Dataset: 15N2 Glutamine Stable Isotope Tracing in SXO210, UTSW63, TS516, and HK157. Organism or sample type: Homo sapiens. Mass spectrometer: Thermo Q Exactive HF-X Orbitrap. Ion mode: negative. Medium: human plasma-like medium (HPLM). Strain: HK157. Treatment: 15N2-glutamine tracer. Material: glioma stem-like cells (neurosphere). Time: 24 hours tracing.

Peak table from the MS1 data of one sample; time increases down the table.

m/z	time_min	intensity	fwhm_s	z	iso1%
332.950	14.48	4.9e4	64	-	-
644.818	14.48	3.4e4	37	-	-
214.981	14.49	4.2e5	138	-	-
180.017	14.49	1.0e5	119	-	-
490.840	14.49	7.8e4	98	-	-
494.866	14.49	4.7e4	27	-	-
119.037	14.49	4.3e4	19	-	-
92.011	14.60	5.9e5	9	-	-
385.021	14.62	3.8e4	9	-	-
346.974	14.62	3.7e4	14	-	-
168.983	14.64	3.9e5	9	-	-
168.950	14.64	2.7e5	4	-	-
362.969	14.64	8.8e4	15	-	-
385.110	14.66	5.7e5	16	-	-
384.956	14.66	5.1e5	16	-	-
165.986	14.66	4.5e5	18	-	-
384.835	14.66	3.3e5	9	-	-
384.989	14.68	2.9e5	6	1	12
241.056	14.68	1.9e5	15	-	-
313.078	14.68	1.5e5	15	-	-
91.022	14.68	1.2e5	9	-	-
402.084	14.70	7.8e4	15	-	-
164.065	14.70	3.4e4	11	-	-
169.000	14.72	1.3e5	7	-	-
116.997	14.72	3.9e4	13	-	-
384.916	14.72	3.8e4	29	-	-
196.984	14.76	2.5e5	17	-	-
78.919	14.76	7.4e4	12	-	-
84.009	14.76	6.5e4	7	-	-
75.962	14.76	4.8e4	10	-	-
300.890	14.76	3.6e4	16	-	-
196.059	14.78	3.9e5	15	-	-
240.059	14.78	3.8e5	13	-	-
165.040	14.78	2.2e5	12	-	-
76.988	14.78	1.8e5	12	-	-
91.022	14.78	1.6e5	5	-	-
80.917	14.78	9.2e4	6	-	-
270.078	14.78	8.9e4	13	-	-
334.974	14.78	7.5e4	17	-	-
73.017	14.78	7.2e4	5	-	-
